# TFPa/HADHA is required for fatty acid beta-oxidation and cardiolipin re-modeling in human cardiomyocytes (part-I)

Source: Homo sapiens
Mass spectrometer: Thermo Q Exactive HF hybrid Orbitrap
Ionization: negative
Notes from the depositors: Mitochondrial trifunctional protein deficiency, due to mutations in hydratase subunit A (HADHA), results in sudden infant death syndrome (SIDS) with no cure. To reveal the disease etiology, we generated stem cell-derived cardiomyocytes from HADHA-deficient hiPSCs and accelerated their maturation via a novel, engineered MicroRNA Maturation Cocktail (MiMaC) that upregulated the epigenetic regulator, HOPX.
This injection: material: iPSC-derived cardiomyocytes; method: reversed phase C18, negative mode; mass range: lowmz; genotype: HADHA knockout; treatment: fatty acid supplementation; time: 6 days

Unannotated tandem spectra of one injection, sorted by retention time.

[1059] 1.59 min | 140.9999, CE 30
m/z 72.0052 [999] | 114.0089 [1000]

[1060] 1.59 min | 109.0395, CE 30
m/z 82.0286 [269] | 93.9149 [112] | 109.0397 [1000]

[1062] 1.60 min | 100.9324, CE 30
m/z 77.2168 [13] | 83.6590 [13] | 88.2130 [14] | 100.9324 [1000]

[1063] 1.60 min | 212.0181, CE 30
m/z 92.0493 [304] | 134.0272 [61] | 136.0426 [232] | 141.0004 [296] | 146.0966 [429] | 148.1122 [1000] | 156.0117 [206]

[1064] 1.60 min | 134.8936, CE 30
m/z 99.9242 [20] | 134.8937 [1000]

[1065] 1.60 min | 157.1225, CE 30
m/z 74.9606 [22] | 89.0134 [15] | 93.0527 [23] | 98.9378 [178] | 113.0954 [18] | 113.9251 [589] | 114.9327 [24] | 116.0244 [23] | 130.0396 [83] | 157.1225 [1000]

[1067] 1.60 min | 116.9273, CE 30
m/z 90.0084 [26] | 99.9246 [222] | 116.9272 [1000]

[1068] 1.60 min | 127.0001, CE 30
m/z 79.6559 [803] | 80.1345 [829] | 80.7532 [1000] | 109.9271 [885]

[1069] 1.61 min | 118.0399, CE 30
m/z 72.8873 [87] | 91.0288 [603] | 100.8967 [86] | 100.9248 [444] | 118.0398 [1000]

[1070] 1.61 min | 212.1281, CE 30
m/z 92.0493 [280] | 134.0270 [49] | 136.0427 [201] | 141.0004 [303] | 146.0965 [473] | 148.1122 [1000] | 156.0116 [211]

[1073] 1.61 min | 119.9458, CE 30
m/z 76.7526 [1000]

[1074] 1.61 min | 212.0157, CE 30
m/z 92.0493 [308] | 136.0425 [204] | 141.0007 [296] | 146.0966 [415] | 148.1122 [1000] | 156.0113 [176]

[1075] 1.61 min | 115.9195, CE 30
m/z 89.0133 [810] | 95.9298 [93] | 99.9244 [112] | 115.9195 [1000]

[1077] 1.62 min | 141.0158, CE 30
m/z 70.0942 [245] | 84.5150 [221] | 86.4552 [226] | 104.4119 [209] | 135.6354 [212] | 141.0195 [1000]

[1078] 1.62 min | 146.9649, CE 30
m/z 71.7593 [1000] | 86.8211 [899] | 100.4984 [888] | 100.6178 [971] | 116.1298 [994]

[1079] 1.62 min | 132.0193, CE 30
m/z 77.0132 [1000] | 86.7226 [187] | 88.1825 [173] | 91.0288 [432] | 115.5259 [182]

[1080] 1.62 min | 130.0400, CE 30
m/z 72.9848 [82] | 74.8990 [88] | 89.0132 [122] | 130.0399 [1000]

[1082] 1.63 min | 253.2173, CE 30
m/z 253.1544 [10] | 253.2173 [1000] | 253.2809 [5] | 253.2974 [8]

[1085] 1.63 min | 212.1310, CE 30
m/z 92.0494 [304] | 136.0428 [214] | 141.0005 [261] | 146.0966 [446] | 148.1122 [1000] | 156.0114 [220]

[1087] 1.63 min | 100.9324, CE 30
m/z 80.6047 [17] | 88.8574 [21] | 100.9323 [1000]

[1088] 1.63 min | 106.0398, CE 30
m/z 106.0399 [1000]

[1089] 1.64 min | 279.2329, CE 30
m/z 198.9264 [46] | 212.8425 [555] | 250.9298 [48] | 279.2335 [1000]

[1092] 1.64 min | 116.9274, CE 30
m/z 90.0085 [34] | 99.9246 [205] | 116.9271 [1000]

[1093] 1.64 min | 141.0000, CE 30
m/z 141.0196 [1000] | 141.0443 [284]

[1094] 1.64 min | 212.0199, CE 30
m/z 92.0494 [280] | 136.0429 [217] | 141.0005 [275] | 146.0966 [421] | 148.1122 [1000] | 156.0116 [181]

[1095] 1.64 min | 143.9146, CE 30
m/z 91.0292 [39] | 99.9246 [1000] | 129.0324 [42] | 143.9145 [131]

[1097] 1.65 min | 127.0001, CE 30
m/z 74.4809 [883] | 75.8247 [828] | 88.7393 [1000]

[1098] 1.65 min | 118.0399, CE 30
m/z 91.0287 [565] | 100.9249 [148] | 118.0400 [1000]

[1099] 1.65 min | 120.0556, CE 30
m/z 92.9128 [47] | 120.0555 [1000]

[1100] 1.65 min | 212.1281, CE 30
m/z 92.0493 [269] | 136.0428 [198] | 141.0005 [295] | 146.0966 [438] | 148.1122 [1000] | 156.0115 [192]

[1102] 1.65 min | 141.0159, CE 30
m/z 96.0611 [209] | 114.0084 [344] | 141.0194 [1000]

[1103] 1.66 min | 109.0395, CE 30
m/z 82.0286 [394] | 109.0397 [1000]

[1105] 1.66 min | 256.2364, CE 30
m/z 82.2506 [14] | 93.1738 [11] | 177.6854 [11] | 184.0430 [75] | 190.3037 [12] | 219.3708 [12] | 220.7065 [18] | 256.2365 [1000]

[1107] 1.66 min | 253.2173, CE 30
m/z 253.1556 [9] | 253.2173 [1000] | 253.2803 [6]

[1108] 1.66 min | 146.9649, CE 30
m/z 72.9982 [946] | 131.0948 [1000] | 136.3782 [841] | 138.4588 [936]

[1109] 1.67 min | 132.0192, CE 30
m/z 77.0134 [513] | 91.0290 [1000] | 119.7339 [260]

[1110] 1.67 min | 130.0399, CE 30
m/z 89.0133 [435] | 130.0401 [1000]

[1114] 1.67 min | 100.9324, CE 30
m/z 80.8160 [30] | 100.9324 [1000]

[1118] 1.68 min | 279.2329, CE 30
m/z 104.0145 [39] | 186.1944 [41] | 194.0993 [38] | 279.2331 [1000]

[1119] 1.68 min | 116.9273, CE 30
m/z 90.0085 [46] | 99.9246 [232] | 116.9271 [1000]

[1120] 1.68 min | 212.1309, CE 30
m/z 92.0493 [313] | 134.0268 [51] | 136.0427 [235] | 141.0003 [348] | 146.0965 [486] | 148.1122 [1000] | 156.0115 [234]

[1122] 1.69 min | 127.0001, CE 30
m/z 82.5317 [951] | 90.7354 [1000]

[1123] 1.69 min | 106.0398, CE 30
m/z 73.9354 [25] | 90.0090 [24] | 103.6948 [21] | 106.0399 [1000]

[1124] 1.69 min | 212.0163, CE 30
m/z 92.0494 [287] | 134.0268 [57] | 136.0428 [199] | 141.0005 [303] | 146.0965 [399] | 148.1122 [1000] | 156.0116 [203] | 212.0123 [75]

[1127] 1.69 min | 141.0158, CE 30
m/z 114.0091 [818] | 121.1152 [765] | 141.0190 [1000]

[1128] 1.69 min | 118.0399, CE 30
m/z 91.0288 [561] | 100.9240 [302] | 118.0397 [1000]

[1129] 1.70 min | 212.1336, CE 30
m/z 92.0493 [309] | 134.0269 [59] | 136.0429 [201] | 141.0004 [273] | 146.0966 [457] | 148.1122 [1000] | 156.0114 [227]

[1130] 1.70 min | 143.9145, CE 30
m/z 99.9246 [1000] | 110.9667 [44] | 143.9148 [80]

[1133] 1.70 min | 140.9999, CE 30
m/z 76.7886 [1000]

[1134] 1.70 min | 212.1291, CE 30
m/z 92.0494 [305] | 136.0426 [204] | 141.0005 [312] | 146.0966 [489] | 148.1122 [1000] | 156.0116 [209]

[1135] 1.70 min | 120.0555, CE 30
m/z 75.9984 [36] | 93.8923 [39] | 105.8653 [40] | 105.9574 [50] | 120.0557 [1000]

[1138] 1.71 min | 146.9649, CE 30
m/z 106.2324 [1000] | 115.1870 [931]

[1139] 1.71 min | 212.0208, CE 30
m/z 92.0494 [291] | 134.0271 [55] | 136.0427 [213] | 141.0005 [313] | 146.0965 [452] | 148.1122 [1000] | 156.0117 [209]

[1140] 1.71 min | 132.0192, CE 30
m/z 77.0133 [1000] | 79.0292 [209] | 91.0288 [845] | 112.9059 [185]

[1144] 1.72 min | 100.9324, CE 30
m/z 82.8775 [16] | 100.9324 [1000]

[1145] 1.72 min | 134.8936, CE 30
m/z 70.0613 [12] | 74.1479 [12] | 76.7426 [15] | 81.3474 [14] | 81.8271 [14] | 90.1791 [12] | 97.1569 [13] | 101.4769 [15] | 111.3948 [14] | 134.8936 [1000]

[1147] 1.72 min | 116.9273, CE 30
m/z 82.9058 [6] | 90.0083 [27] | 99.9246 [235] | 116.9272 [1000]

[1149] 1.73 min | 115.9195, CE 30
m/z 74.0593 [145] | 89.0132 [1000] | 99.9249 [169] | 115.9197 [987]

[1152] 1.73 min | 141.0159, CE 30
m/z 77.6441 [932] | 93.7814 [1000] | 108.4887 [767]

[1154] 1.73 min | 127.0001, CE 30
m/z 80.2247 [1000] | 97.6946 [939]

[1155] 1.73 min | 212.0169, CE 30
m/z 92.0493 [297] | 134.0272 [64] | 136.0428 [181] | 141.0005 [311] | 146.0965 [434] | 148.1122 [1000] | 156.0117 [185]

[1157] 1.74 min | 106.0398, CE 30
m/z 106.0398 [1000]

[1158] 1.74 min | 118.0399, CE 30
m/z 76.0036 [73] | 82.9137 [72] | 91.0290 [539] | 100.9247 [375] | 118.0401 [1000]

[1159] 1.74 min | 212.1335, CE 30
m/z 92.0494 [277] | 134.0267 [60] | 136.0426 [183] | 141.0005 [290] | 146.0965 [401] | 148.1122 [1000] | 156.0114 [179]

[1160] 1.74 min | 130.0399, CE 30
m/z 89.0132 [271] | 130.0399 [1000]

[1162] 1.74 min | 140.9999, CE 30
m/z 90.9703 [687] | 114.0084 [1000]

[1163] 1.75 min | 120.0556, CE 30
m/z 70.6027 [50] | 102.3489 [49] | 120.0555 [1000]

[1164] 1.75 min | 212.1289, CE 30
m/z 92.0493 [288] | 136.0426 [221] | 141.0005 [280] | 146.0965 [425] | 148.1121 [1000] | 156.0115 [193]

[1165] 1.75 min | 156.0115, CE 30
m/z 76.9933 [12] | 79.9798 [14] | 92.0493 [362] | 129.0446 [24] | 156.0116 [1000]

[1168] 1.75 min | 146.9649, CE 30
m/z 72.0313 [833] | 78.2291 [972] | 88.3885 [916] | 98.2719 [900] | 102.6380 [1000] | 128.3715 [989]

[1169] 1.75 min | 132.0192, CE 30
m/z 77.0133 [1000] | 91.0285 [817]

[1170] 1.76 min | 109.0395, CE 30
m/z 79.8787 [96] | 82.0284 [493] | 84.9268 [97] | 96.9138 [93] | 109.0396 [1000]

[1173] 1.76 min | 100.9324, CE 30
m/z 79.9941 [16] | 82.0630 [17] | 100.9324 [1000]

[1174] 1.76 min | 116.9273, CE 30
m/z 72.9531 [6] | 90.0084 [23] | 99.9245 [218] | 116.9272 [1000]

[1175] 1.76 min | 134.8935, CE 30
m/z 97.8652 [16] | 123.9783 [17] | 134.8936 [1000]

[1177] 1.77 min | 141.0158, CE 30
m/z 77.2210 [246] | 124.0943 [244] | 141.0197 [1000]

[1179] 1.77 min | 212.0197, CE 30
m/z 92.0493 [282] | 136.0427 [191] | 141.0006 [280] | 146.0966 [403] | 148.1122 [1000] | 156.0117 [174]

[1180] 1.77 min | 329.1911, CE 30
m/z 141.0156 [22] | 204.9694 [6] | 246.8962 [10] | 246.9817 [19] | 313.1611 [31] | 314.1675 [78] | 329.1912 [1000]

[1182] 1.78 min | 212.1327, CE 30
m/z 92.0494 [300] | 134.0272 [59] | 136.0426 [235] | 141.0005 [290] | 146.0965 [469] | 148.1122 [1000] | 156.0119 [206] | 212.1340 [57]

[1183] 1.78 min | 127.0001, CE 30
m/z 89.7394 [963] | 99.2450 [1000]

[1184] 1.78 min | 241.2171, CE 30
m/z 115.9197 [6] | 132.9810 [8] | 213.2274 [57] | 241.2172 [1000]

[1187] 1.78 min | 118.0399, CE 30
m/z 73.0615 [72] | 91.0287 [487] | 94.8610 [74] | 100.9245 [287] | 118.0396 [1000]

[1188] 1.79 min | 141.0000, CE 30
m/z 89.1227 [926] | 110.9739 [1000]

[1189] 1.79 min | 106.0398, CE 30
m/z 79.0288 [22] | 96.9326 [27] | 106.0399 [1000]

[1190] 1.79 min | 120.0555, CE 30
m/z 95.6166 [46] | 120.0555 [1000]

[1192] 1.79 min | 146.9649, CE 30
m/z 70.9577 [989] | 85.3552 [1000] | 90.5676 [932] | 92.2444 [839] | 124.6073 [989]

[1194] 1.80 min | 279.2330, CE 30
m/z 261.2222 [6] | 279.2330 [1000]

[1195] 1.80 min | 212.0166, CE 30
m/z 92.0493 [277] | 136.0427 [206] | 141.0004 [291] | 146.0965 [443] | 148.1122 [1000] | 156.0114 [222]

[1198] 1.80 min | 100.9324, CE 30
m/z 70.9332 [13] | 82.9885 [13] | 100.9323 [1000]

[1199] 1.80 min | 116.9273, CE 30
m/z 90.0084 [26] | 99.9246 [224] | 116.9272 [1000]

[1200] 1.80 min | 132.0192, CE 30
m/z 77.0132 [1000] | 91.0291 [729] | 119.3195 [242]

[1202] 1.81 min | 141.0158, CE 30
m/z 114.0081 [237] | 123.6474 [153] | 141.0193 [1000]

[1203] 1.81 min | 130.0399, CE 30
m/z 79.4740 [75] | 89.0133 [339] | 91.3264 [69] | 130.0400 [1000]

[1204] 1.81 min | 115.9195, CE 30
m/z 89.0133 [1000] | 115.9193 [920]

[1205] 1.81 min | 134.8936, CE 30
m/z 97.1698 [22] | 107.8369 [21] | 134.8936 [1000]

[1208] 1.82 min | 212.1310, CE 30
m/z 92.0493 [316] | 136.0427 [210] | 141.0004 [318] | 146.0965 [470] | 148.1122 [1000] | 156.0115 [223]

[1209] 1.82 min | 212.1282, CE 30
m/z 92.0493 [301] | 136.0427 [204] | 141.0004 [266] | 146.0966 [419] | 148.1122 [1000] | 156.0115 [185]

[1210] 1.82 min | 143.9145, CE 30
m/z 99.9246 [1000] | 143.9146 [79]

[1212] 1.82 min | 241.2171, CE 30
m/z 218.7460 [6] | 241.2172 [1000]

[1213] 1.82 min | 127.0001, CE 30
m/z 84.1436 [1000] | 96.7120 [920]

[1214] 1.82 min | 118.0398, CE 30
m/z 91.0290 [716] | 100.9248 [368] | 118.0400 [1000]

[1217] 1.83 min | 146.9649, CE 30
m/z 78.9590 [1000] | 89.4378 [949]

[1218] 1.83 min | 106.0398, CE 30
m/z 90.0088 [44] | 101.0781 [35] | 106.0398 [1000]

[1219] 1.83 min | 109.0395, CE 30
m/z 77.9439 [110] | 82.0284 [214] | 95.0980 [101] | 109.0398 [1000]

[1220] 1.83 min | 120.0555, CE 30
m/z 87.3718 [53] | 120.0555 [1000]

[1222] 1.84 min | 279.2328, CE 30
m/z 279.1588 [8] | 279.2330 [1000]

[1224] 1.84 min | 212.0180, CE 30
m/z 92.0493 [265] | 136.0426 [206] | 141.0005 [288] | 146.0965 [394] | 148.1122 [1000] | 156.0114 [197]

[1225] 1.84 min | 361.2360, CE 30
m/z 279.2330 [1000] | 361.2368 [134]

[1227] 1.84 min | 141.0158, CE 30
m/z 113.4804 [941] | 135.3659 [1000] | 137.0756 [980]

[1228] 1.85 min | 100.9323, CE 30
m/z 83.9299 [9] | 100.9323 [1000]

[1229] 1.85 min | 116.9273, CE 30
m/z 90.0086 [11] | 99.9246 [233] | 116.9272 [1000]

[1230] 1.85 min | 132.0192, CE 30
m/z 76.9022 [185] | 77.0132 [1000] | 91.0289 [826] | 91.9682 [205] | 100.9209 [186]

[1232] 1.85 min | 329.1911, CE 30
m/z 141.0160 [56] | 141.0520 [6] | 188.9387 [9] | 204.9705 [21] | 239.1168 [7] | 246.8980 [23] | 246.9816 [55] | 313.1607 [21] | 314.1671 [61] | 329.1913 [1000]

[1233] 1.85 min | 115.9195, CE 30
m/z 73.9239 [109] | 89.0133 [1000] | 99.9246 [158] | 115.9199 [912]

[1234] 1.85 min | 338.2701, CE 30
m/z 77.2654 [447] | 90.6849 [433] | 131.8094 [537] | 199.5829 [451] | 205.1452 [451] | 217.5779 [632] | 217.5988 [1000]

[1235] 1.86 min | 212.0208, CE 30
m/z 92.0494 [285] | 134.0270 [64] | 136.0427 [235] | 141.0004 [284] | 146.0966 [433] | 148.1121 [1000] | 156.0113 [220]

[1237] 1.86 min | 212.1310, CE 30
m/z 92.0494 [283] | 134.0271 [51] | 136.0426 [205] | 141.0005 [275] | 146.0964 [431] | 148.1122 [1000] | 156.0113 [215]

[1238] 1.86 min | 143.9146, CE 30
m/z 80.8698 [32] | 99.9246 [1000] | 133.8424 [30] | 143.9143 [171]
